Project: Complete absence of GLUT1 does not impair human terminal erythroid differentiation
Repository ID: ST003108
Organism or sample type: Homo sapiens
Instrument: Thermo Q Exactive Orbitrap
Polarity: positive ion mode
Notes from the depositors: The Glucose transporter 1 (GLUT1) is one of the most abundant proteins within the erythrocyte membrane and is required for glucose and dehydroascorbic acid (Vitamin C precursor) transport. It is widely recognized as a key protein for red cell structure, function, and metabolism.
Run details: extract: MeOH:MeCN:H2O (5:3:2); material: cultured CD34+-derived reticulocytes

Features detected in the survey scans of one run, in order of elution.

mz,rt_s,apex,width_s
603.916,188,2.8e4,3
270.279,188,2.5e4,2
908.775,188,2.1e4,9
597.412,188,2.1e4,4
743.545,188,1.7e4,5
881.756,188,1.7e4,8
419.351,188,1.7e4,3
339.287,188,1.6e4,2
643.479,188,1.6e4,9
823.639,188,1.4e4,8
767.574,188,1.4e4,8
606.394,188,1.4e4,2
497.381,188,1.3e4,6
830.552,188,9.0e3,10
807.631,188,8.8e3,7
675.516,188,8.6e3,14
577.480,188,8.0e3,7
589.480,188,7.4e3,6
905.580,188,7.2e3,9
353.229,188,7.1e3,17
841.723,188,6.9e3,6
852.532,188,6.5e3,8
795.067,188,6.4e3,4
803.574,188,6.1e3,20
670.606,188,5.6e3,3
903.739,188,5.4e3,4
441.333,189,9.5e4,4
471.236,189,3.0e4,6
668.594,189,2.3e4,8
768.551,189,1.9e4,7
844.617,189,1.6e4,8
619.527,189,1.4e4,7
855.740,189,8.0e3,9
579.426,189,9.4e4,3
581.904,189,3.1e4,3
457.328,189,2.4e4,3
693.454,189,2.2e4,3
510.436,189,1.2e4,2
717.635,189,1.2e4,18
446.371,189,7.8e3,5
603.314,189,6.8e3,11
81.045,190,1.4e5,2
298.310,190,2.3e4,2
466.410,190,1.3e4,3
559.288,190,1.0e4,10
643.526,190,6.1e3,2
439.382,190,5.8e3,8
557.413,190,1.2e5,3
559.891,190,4.5e4,3
365.302,190,2.0e4,3
515.262,190,1.8e4,7
669.598,190,1.0e4,9
493.350,190,6.0e3,2
467.349,191,7.0e4,5
256.263,191,3.9e4,2
445.367,191,2.2e4,6
422.384,191,1.1e4,3
535.400,191,1.3e5,2
537.878,191,4.9e4,2
257.168,191,7.6e3,69
556.173,191,7.3e3,27
100.064,192,1.3e5,6
72.069,192,8.6e4,6
378.358,192,1.2e4,3
84.045,192,7.9e3,5
383.313,192,6.8e3,3
100.511,192,6.6e3,15
186.981,192,5.6e3,16
513.387,193,1.0e5,3
955.590,193,7.0e4,3
515.865,193,3.6e4,3
82.053,193,2.6e4,6
115.574,193,9.2e3,31
112.051,193,7.6e3,6
99.056,193,1.6e5,3
140.082,193,1.2e5,5
179.093,193,1.2e5,3
122.072,193,5.6e4,3
98.072,193,5.2e4,5
126.103,193,5.0e4,4
950.635,193,4.2e4,3
136.087,193,3.4e4,5
97.077,193,2.8e4,5
124.051,193,2.3e4,5
138.066,193,2.0e4,4
259.169,193,1.6e4,3
254.157,193,1.5e4,96
121.064,193,1.4e4,3
152.082,193,1.2e4,3
167.129,193,1.0e4,4
107.061,193,9.2e3,5
134.071,193,8.7e3,4
108.056,193,8.5e3,3
339.287,193,7.8e3,3
114.067,193,6.5e3,23
115.051,193,6.0e3,3
413.323,193,5.4e3,5
491.374,194,9.9e4,3
493.851,194,3.8e4,3
540.447,194,7.3e3,16
